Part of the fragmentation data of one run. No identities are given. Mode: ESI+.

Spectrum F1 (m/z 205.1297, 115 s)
93.082 71
99.079 53
104.017 72
108.044 53
113.098 54
115.083 62
141.067 56
144.065 79
163.115 51
169.088 76
171.099 63
176.082 56
178.121 62
187.136 51
189.113 67
191.130 59
198.119 57
205.132 100

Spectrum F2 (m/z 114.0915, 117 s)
96.083 8
114.092 100

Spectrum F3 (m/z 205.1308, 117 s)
127.076 21
136.057 31
141.024 21
141.041 22
146.023 23
160.065 23
161.062 19
166.097 21
169.091 33
169.123 29
183.068 24
186.080 20
187.098 21
187.133 25
194.088 19
198.094 26
203.109 27
205.131 100

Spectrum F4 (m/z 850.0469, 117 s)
175.997 22
237.947 19
249.008 21
319.926 22
350.168 27
394.118 20
451.960 29
501.992 23
556.639 20
563.994 29
590.125 22
675.978 19
690.240 25
693.126 22
742.537 22
808.001 100
809.011 36
850.039 49

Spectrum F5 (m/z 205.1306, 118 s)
107.085 22
114.092 22
136.979 27
139.140 23
151.072 39
159.085 19
161.057 22
164.056 26
165.012 20
169.079 22
171.097 21
176.082 44
176.115 23
178.113 20
185.067 22
187.096 50
187.127 18
205.129 100

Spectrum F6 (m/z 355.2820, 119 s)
111.081 12
150.101 15
181.084 33
183.101 24
183.143 13
188.059 13
193.084 16
194.113 16
195.061 17
196.103 19
197.079 12
197.099 15
200.043 14
224.112 12
231.064 14
249.133 14
337.093 14
355.282 100

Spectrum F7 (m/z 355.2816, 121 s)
114.098 7
165.073 8
167.041 9
181.082 8
182.072 9
183.099 17
195.178 8
199.094 10
208.995 9
223.092 11
224.079 10
225.110 9
241.036 7
249.093 8
262.065 10
272.182 9
339.181 7
355.281 100

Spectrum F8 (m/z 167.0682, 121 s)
95.087 41
102.969 31
107.056 36
116.968 33
124.053 33
124.084 37
125.985 55
139.078 31
139.111 41
139.980 31
141.052 37
143.993 48
147.051 33
149.022 73
149.969 41
151.070 36
156.048 36
167.070 100

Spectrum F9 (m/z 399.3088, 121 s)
143.112 17
160.007 16
183.105 26
198.055 19
199.083 19
207.100 18
223.101 23
225.062 21
225.108 34
239.086 16
239.127 21
243.052 18
282.989 18
299.163 22
308.107 16
334.136 18
379.116 17
399.307 100

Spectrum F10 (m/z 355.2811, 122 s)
147.082 7
147.116 6
154.053 6
157.093 7
169.085 6
181.080 14
183.100 12
195.097 10
198.116 7
224.073 7
254.071 6
268.078 6
278.095 6
294.048 6
325.102 7
353.225 7
353.266 7
355.282 100

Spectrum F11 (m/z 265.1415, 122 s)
81.073 16
85.105 18
133.100 16
136.077 17
141.095 16
145.107 15
150.053 16
159.023 17
167.072 18
171.086 16
172.073 16
191.111 16
203.148 16
209.116 16
246.972 17
249.115 23
253.046 19
265.142 100

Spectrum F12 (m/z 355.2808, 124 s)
89.058 9
130.088 10
131.078 8
139.116 10
173.031 9
181.085 15
183.070 10
183.095 12
184.078 9
185.043 8
195.060 12
195.097 13
200.071 9
209.117 11
253.109 8
280.157 10
295.109 13
355.282 100

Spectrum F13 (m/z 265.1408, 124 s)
115.073 15
130.049 19
147.075 17
157.083 15
163.064 16
178.123 15
185.148 16
191.106 24
196.999 17
203.055 17
207.110 17
213.152 21
225.113 17
231.152 17
241.057 17
249.105 16
249.148 20
265.142 100

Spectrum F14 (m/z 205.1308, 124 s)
91.056 69
97.069 65
105.066 66
111.084 68
125.103 56
149.028 100
149.092 63
152.078 53
163.062 62
168.042 77
171.141 76
179.112 59
186.116 88
192.074 55
195.089 56
195.131 78
201.096 68
205.130 64

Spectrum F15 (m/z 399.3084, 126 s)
153.161 12
181.059 12
181.086 14
183.114 14
199.080 12
211.093 12
223.097 12
225.104 28
227.131 15
227.218 11
239.116 11
265.151 13
299.158 14
300.165 12
301.123 13
327.091 12
333.159 13
399.306 100

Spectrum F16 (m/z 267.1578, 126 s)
98.986 12
111.115 10
113.103 14
121.069 10
137.060 9
149.097 13
157.088 9
165.163 10
167.072 10
170.071 8
180.079 13
186.111 9
211.076 9
229.038 12
248.092 10
249.151 12
260.077 12
267.156 100

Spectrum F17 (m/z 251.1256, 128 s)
81.073 15
88.046 15
109.040 13
125.063 15
157.086 12
167.033 12
174.110 14
175.085 12
176.075 13
180.092 14
184.062 20
198.968 13
199.010 12
201.046 12
211.116 18
232.092 13
242.080 12
251.123 100

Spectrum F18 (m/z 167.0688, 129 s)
95.087 25
107.046 25
109.062 31
115.041 29
126.962 24
133.047 33
137.058 24
139.077 63
139.984 30
144.968 31
148.152 32
149.023 96
149.821 25
149.972 100
152.066 30
153.090 33
156.956 38
167.070 60

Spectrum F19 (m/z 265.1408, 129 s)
89.060 18
130.049 16
139.039 19
159.085 20
170.084 19
171.107 21
174.108 15
176.054 18
183.133 19
189.140 18
213.015 16
219.090 15
223.029 15
231.136 19
239.166 17
245.118 15
249.141 26
265.142 100

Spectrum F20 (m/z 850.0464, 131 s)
256.075 14
283.153 13
300.936 14
324.110 17
359.952 13
381.974 19
423.217 12
428.127 14
451.966 14
497.756 13
505.128 13
506.116 14
647.135 15
683.259 16
737.469 15
807.994 100
809.007 18
810.011 19

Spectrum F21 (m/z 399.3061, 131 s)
155.176 17
174.116 16
183.014 16
195.068 15
197.082 15
222.081 17
225.110 22
234.945 15
237.144 16
241.110 15
241.139 16
257.113 17
267.165 15
290.015 19
299.166 27
313.160 15
397.127 16
399.308 100

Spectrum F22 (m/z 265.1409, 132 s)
92.036 29
116.060 31
135.084 28
139.069 31
152.024 31
157.103 27
176.047 30
178.070 39
179.040 28
191.155 33
196.032 28
199.083 33
223.155 34
232.065 30
246.071 39
249.148 52
252.149 27
265.141 100

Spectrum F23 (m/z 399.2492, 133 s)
102.094 50
144.043 46
162.053 47
169.051 47
180.995 49
183.102 50
199.082 62
212.088 72
213.105 44
223.095 43
224.097 53
239.089 41
239.138 65
241.113 44
268.118 42
299.165 100
353.113 44
399.245 48

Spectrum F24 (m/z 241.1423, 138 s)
87.042 36
95.087 36
99.044 41
101.062 46
105.031 38
111.123 37
134.090 41
142.126 43
163.153 42
165.092 44
181.081 65
183.096 55
183.172 67
197.118 43
201.185 100
207.137 62
218.047 40
222.098 46

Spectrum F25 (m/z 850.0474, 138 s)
167.033 17
245.127 17
257.006 14
338.943 15
355.050 21
376.037 17
389.109 16
401.062 16
433.140 25
443.067 15
461.166 15
644.230 15
662.641 15
690.114 15
807.738 15
808.002 100
809.005 46
850.040 25

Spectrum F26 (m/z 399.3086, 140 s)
183.103 16
187.057 14
199.073 29
209.077 14
223.094 25
225.108 41
237.074 14
239.086 35
240.092 18
241.109 19
241.141 22
255.150 14
261.068 16
299.158 30
305.054 25
358.099 17
383.090 18
399.307 100

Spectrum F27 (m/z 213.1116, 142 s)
96.055 43
98.976 51
121.040 51
126.096 47
137.130 54
143.996 60
148.067 43
167.068 81
167.105 45
169.089 100
170.091 46
176.097 43
179.093 50
185.051 62
191.100 54
195.104 62
201.077 47
213.114 53

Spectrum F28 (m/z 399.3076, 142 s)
137.020 13
177.098 14
183.106 14
200.094 19
203.021 15
205.088 13
212.085 12
216.980 13
223.091 15
225.104 23
227.095 13
239.085 29
280.111 14
285.070 12
297.127 12
299.156 26
328.099 12
399.307 100

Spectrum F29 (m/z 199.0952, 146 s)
97.064 21
107.052 21
111.082 30
123.045 41
123.086 18
137.090 17
138.067 20
153.132 19
154.103 21
155.066 32
155.106 22
168.070 19
175.061 19
181.089 37
182.089 17
183.103 38
184.140 22
199.094 100

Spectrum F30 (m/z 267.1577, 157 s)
109.031 12
109.071 17
127.074 31
135.079 14
149.089 13
159.076 21
179.074 12
180.026 16
181.083 13
182.053 13
182.114 14
185.137 12
187.078 16
187.114 17
207.094 14
249.114 21
250.118 21
267.155 100

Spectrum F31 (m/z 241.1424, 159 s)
95.050 22
97.067 15
99.043 30
123.077 34
125.096 22
141.090 14
143.106 31
145.100 16
149.100 29
181.051 28
189.130 20
201.186 31
205.121 17
223.097 20
223.132 19
225.111 20
225.147 21
241.141 100

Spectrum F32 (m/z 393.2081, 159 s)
99.045 4
101.058 4
158.094 4
167.071 5
181.086 6
187.098 4
193.080 5
195.122 4
209.081 9
210.088 6
211.097 5
213.111 10
220.097 4
221.152 4
223.095 6
299.096 5
377.328 8
393.209 100

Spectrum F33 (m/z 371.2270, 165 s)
89.058 44
133.086 87
157.083 21
162.111 21
177.058 19
177.112 38
187.095 29
192.099 23
227.079 20
239.147 27
259.068 19
299.135 21
335.191 20
348.143 19
369.187 51
369.223 34
369.303 21
371.224 100

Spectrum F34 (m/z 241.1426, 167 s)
97.065 30
99.044 34
109.100 45
121.104 30
123.081 35
135.083 39
139.074 26
177.094 27
181.046 25
195.136 32
205.081 25
207.098 26
207.136 38
223.096 26
223.135 44
225.114 32
234.108 27
241.142 100

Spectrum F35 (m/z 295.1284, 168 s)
85.030 34
97.066 37
120.080 100
153.041 33
171.115 32
175.093 36
180.102 95
200.071 50
205.125 50
212.134 35
228.067 33
235.107 45
237.122 33
259.135 37
260.094 37
261.097 33
279.133 36
293.131 40

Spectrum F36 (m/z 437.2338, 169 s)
150.023 4
165.066 5
167.079 5
196.073 4
207.134 5
209.079 6
223.142 7
249.109 11
251.127 8
253.106 7
254.108 6
267.090 4
279.120 5
307.120 5
331.094 5
335.130 4
369.084 4
437.235 100

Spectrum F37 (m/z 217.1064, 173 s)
97.102 19
129.979 20
137.095 22
140.044 19
155.127 21
156.073 25
158.081 35
172.135 20
173.089 44
174.067 23
181.120 22
184.100 20
185.069 26
189.094 33
195.083 26
201.112 43
208.094 23
217.105 100

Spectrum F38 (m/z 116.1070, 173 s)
115.053 15
115.075 24
115.098 24
116.107 100

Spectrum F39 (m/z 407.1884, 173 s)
93.072 14
98.974 15
109.102 14
139.078 14
167.110 15
207.063 16
209.115 14
225.131 15
237.106 19
244.144 15
249.112 25
254.125 14
271.142 14
343.117 19
346.102 14
349.181 28
405.165 24
407.189 100

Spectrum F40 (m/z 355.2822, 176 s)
123.083 8
131.051 9
139.052 8
147.101 9
150.065 10
179.108 8
182.090 8
197.113 10
199.108 9
218.102 9
227.086 8
249.080 9
249.117 9
309.119 8
321.164 12
353.153 10
353.190 14
355.283 100

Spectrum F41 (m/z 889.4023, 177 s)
203.088 16
203.109 18
217.099 17
238.075 31
263.172 17
265.143 100
267.148 18
294.218 17
304.218 17
307.111 43
308.075 24
313.177 20
339.103 17
341.116 16
445.211 29
446.206 19
449.353 18
851.689 20

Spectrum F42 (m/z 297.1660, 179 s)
116.079 10
125.098 16
132.108 10
135.082 12
149.061 21
149.097 14
173.098 18
185.064 10
203.070 29
219.105 11
235.132 10
245.117 20
253.156 10
261.147 15
263.118 9
279.136 10
281.160 10
297.168 100

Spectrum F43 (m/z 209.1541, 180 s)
93.070 21
99.044 54
99.081 20
107.098 21
109.065 31
133.101 21
149.025 22
149.095 32
151.109 34
153.056 35
153.093 48
162.090 26
169.051 24
177.054 29
190.137 20
191.071 28
193.123 24
209.157 100

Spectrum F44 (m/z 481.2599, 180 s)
107.048 3
137.060 6
181.049 10
181.099 2
184.075 3
251.126 3
265.150 4
267.156 5
277.098 4
279.126 3
281.136 3
305.133 3
307.114 3
307.147 3
315.122 4
478.226 3
479.240 4
481.262 100

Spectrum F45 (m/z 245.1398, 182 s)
107.082 29
125.097 46
155.106 45
167.110 33
171.104 60
179.102 25
183.057 24
208.143 24
209.132 28
209.153 31
211.130 44
223.113 24
226.152 40
227.130 42
227.169 28
229.104 28
229.140 25
245.139 100

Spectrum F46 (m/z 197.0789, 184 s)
83.083 11
117.013 14
119.080 14
130.826 12
137.099 22
139.077 12
139.116 13
140.045 17
153.092 24
153.129 12
154.038 12
155.067 26
155.128 14
161.100 12
173.079 11
178.784 15
179.106 29
197.080 100

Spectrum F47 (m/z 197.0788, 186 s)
91.052 30
103.054 24
107.087 20
109.066 21
109.100 18
122.077 19
123.043 19
133.099 28
145.054 18
145.102 20
154.121 21
155.069 27
161.098 32
167.033 19
179.107 49
181.087 20
187.084 18
197.080 100

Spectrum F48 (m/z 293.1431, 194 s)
89.059 8
95.090 11
141.090 10
151.038 10
155.109 8
165.092 8
170.063 8
172.095 10
201.175 8
209.093 8
219.135 10
221.137 9
240.172 8
251.081 10
251.118 12
275.202 11
277.175 8
293.144 100

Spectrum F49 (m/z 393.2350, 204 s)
89.060 5
125.096 4
133.089 5
149.024 5
155.100 3
167.071 5
171.102 6
177.111 4
178.120 13
183.149 5
188.105 4
189.113 10
205.132 100
206.133 14
211.095 23
384.737 3
391.139 3
391.207 6

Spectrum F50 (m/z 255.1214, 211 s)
81.073 10
109.062 13
119.095 9
125.057 10
129.058 10
133.101 9
161.096 9
172.100 9
175.119 9
179.107 12
196.137 11
215.134 10
218.132 10
219.147 9
226.100 9
233.111 9
237.149 11
255.121 100

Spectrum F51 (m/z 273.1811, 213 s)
108.093 12
125.097 12
168.138 44
174.078 10
183.149 10
186.148 13
187.160 13
191.082 16
194.118 14
194.153 22
212.162 15
237.159 93
238.165 14
249.089 11
255.171 100
256.167 30
257.151 11
273.179 92

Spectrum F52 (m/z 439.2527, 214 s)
89.062 100
109.066 55
155.106 65
166.089 48
177.113 46
188.102 77
210.113 79
232.131 52
241.094 50
254.142 47
255.121 51
265.143 53
283.165 47
401.265 41
419.195 59
419.237 42
437.238 50
437.251 87

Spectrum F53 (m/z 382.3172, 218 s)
133.086 4
135.078 4
141.062 3
156.138 24
157.140 5
173.097 3
183.100 3
183.150 100
184.073 8
184.151 5
198.088 4
199.129 11
200.176 7
241.144 3
293.194 12
299.143 3
363.117 4
380.175 4

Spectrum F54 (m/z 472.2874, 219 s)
89.059 71
90.063 11
102.067 19
124.081 19
131.073 11
133.085 100
134.091 14
146.095 12
155.098 35
177.113 97
199.126 53
212.134 11
221.140 12
243.152 13
293.138 14
293.172 13
299.056 12
470.277 14

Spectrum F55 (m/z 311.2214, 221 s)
91.053 35
99.045 56
107.085 67
121.100 41
125.096 36
127.076 82
143.107 65
147.117 41
157.108 42
211.166 34
217.157 34
275.199 43
277.179 51
293.176 51
293.210 67
295.193 36
309.129 35
311.225 100

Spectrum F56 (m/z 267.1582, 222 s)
99.061 11
139.110 10
163.110 15
174.073 9
177.098 9
178.136 8
191.108 16
193.124 9
194.078 9
197.107 14
207.137 18
209.118 15
231.137 9
233.151 12
249.145 16
250.113 26
250.152 11
267.155 100

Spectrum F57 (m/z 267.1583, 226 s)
91.054 11
99.044 13
153.090 14
163.109 11
173.133 15
179.106 12
187.076 11
191.110 10
191.142 11
203.142 15
207.140 18
209.120 14
209.155 14
221.155 14
248.180 10
249.147 15
249.185 10
267.157 100

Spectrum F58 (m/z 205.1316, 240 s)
88.078 6
89.081 6
113.096 6
121.099 6
131.087 5
143.038 6
143.104 10
149.106 5
163.079 6
170.123 5
178.122 20
184.070 7
184.096 6
187.073 6
187.115 5
193.098 6
194.090 6
205.131 100

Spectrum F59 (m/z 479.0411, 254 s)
80.056 22
87.043 14
89.060 97
102.068 50
124.080 56
133.086 100
134.090 15
146.094 24
155.100 31
168.107 26
175.100 14
177.113 83
199.127 33
221.140 40
265.168 13
353.223 15
477.241 17
477.290 23

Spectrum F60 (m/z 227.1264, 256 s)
83.085 15
95.089 14
109.101 21
121.067 12
125.097 14
127.112 21
134.065 16
164.122 12
165.094 27
165.128 21
191.138 17
195.134 13
205.105 12
208.137 16
209.114 26
209.153 32
211.136 14
227.125 100

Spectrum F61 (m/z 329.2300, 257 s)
99.044 16
119.086 16
123.118 20
125.095 14
135.082 13
137.096 13
153.091 13
155.104 18
167.106 14
193.122 14
209.088 12
227.164 19
277.213 13
293.213 20
295.225 23
309.207 12
312.225 19
329.230 100

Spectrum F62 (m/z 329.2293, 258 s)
83.092 8
91.054 11
121.099 9
147.080 10
149.102 16
165.124 9
167.106 9
173.052 7
202.107 9
268.161 8
275.201 10
277.220 9
293.216 8
295.153 9
295.231 9
297.165 8
327.216 12
329.231 100

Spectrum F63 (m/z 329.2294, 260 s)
125.096 8
127.074 9
133.107 8
137.095 10
175.109 10
181.123 10
267.165 10
273.183 8
275.166 9
275.201 9
277.213 12
291.194 10
292.198 9
293.212 10
294.215 8
295.195 9
327.216 18
329.229 100

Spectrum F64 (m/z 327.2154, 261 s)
99.046 14
141.091 14
145.104 21
159.080 19
167.109 14
169.123 22
207.106 15
222.214 14
223.141 23
246.158 15
289.179 15
291.160 18
291.195 28
307.184 16
309.204 30
311.210 14
325.167 24
327.211 100

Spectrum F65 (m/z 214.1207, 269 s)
81.072 18
99.081 25
107.085 18
109.102 20
135.117 21
149.132 34
151.072 18
151.153 18
155.110 32
159.118 17
177.095 17
178.134 18
191.081 20
195.138 39
196.107 17
211.128 19
212.105 22
214.122 100

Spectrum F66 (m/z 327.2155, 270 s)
93.069 22
141.093 27
155.108 19
157.118 20
161.142 19
163.107 21
165.092 20
179.106 20
245.152 22
248.184 29
275.207 26
289.172 18
291.199 49
293.214 28
309.168 26
309.204 22
325.160 24
327.215 100

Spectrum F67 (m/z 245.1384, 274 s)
81.034 23
110.105 23
116.030 25
134.109 23
172.097 28
181.129 28
186.113 48
189.116 27
191.139 24
205.130 39
207.140 23
212.102 24
227.127 29
229.140 45
233.078 26
234.099 22
235.113 25
245.142 100

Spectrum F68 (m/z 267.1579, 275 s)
95.083 24
101.060 19
121.104 14
133.100 12
139.075 12
141.063 15
149.023 19
150.062 13
177.171 15
180.148 13
189.129 15
189.170 12
209.122 14
233.160 15
249.151 23
251.167 19
251.199 19
267.157 100

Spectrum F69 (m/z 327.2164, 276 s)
91.054 18
93.069 25
123.080 20
191.111 17
193.121 16
194.127 16
195.075 16
217.167 16
238.108 14
285.277 15
291.195 18
296.165 14
307.183 19
308.225 16
309.148 26
309.208 24
310.173 15
327.212 100

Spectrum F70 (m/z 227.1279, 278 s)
95.086 30
99.044 54
109.102 48
114.081 29
122.110 29
123.083 45
127.111 45
137.095 37
171.112 36
176.102 34
192.110 39
193.070 36
196.089 33
203.106 29
209.155 43
211.132 72
212.067 30
227.125 100

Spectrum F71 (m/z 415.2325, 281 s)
99.044 69
109.102 74
117.071 68
125.099 100
171.103 86
181.054 86
221.078 60
227.128 59
243.135 67
245.143 99
363.251 71
365.438 60
369.237 70
371.234 78
379.205 60
399.245 65
413.237 68
413.284 99

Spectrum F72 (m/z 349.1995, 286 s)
93.076 18
95.087 23
109.064 34
111.119 18
119.084 17
151.099 19
167.074 17
184.111 19
219.146 20
236.826 17
238.145 18
239.132 18
277.191 19
313.237 21
329.194 22
333.297 17
347.220 23
349.202 100

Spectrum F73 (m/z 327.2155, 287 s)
109.102 18
123.082 22
127.111 12
131.084 15
141.089 14
167.105 14
175.110 20
195.098 15
228.136 12
237.141 17
275.201 12
291.194 18
293.211 28
307.190 13
309.208 29
311.222 34
325.192 13
327.214 100

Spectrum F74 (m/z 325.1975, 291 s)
107.086 86
127.076 43
139.076 60
145.100 59
149.054 46
155.104 59
163.121 44
171.013 51
185.027 42
201.122 43
288.166 42
289.181 51
291.196 56
307.189 100
309.204 47
309.242 46
323.176 43
325.198 45

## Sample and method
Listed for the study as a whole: Homo sapiens, environmental samples
MS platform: maXis
Preparation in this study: Swab samples extracted and analysed by LC-MS/MS on a maXis QTOF instrument; samples run in 96-well plates.
Run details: material: house floor surface
Title: Amazon skin and environmental samples
Tags: Amazon, skin, environment
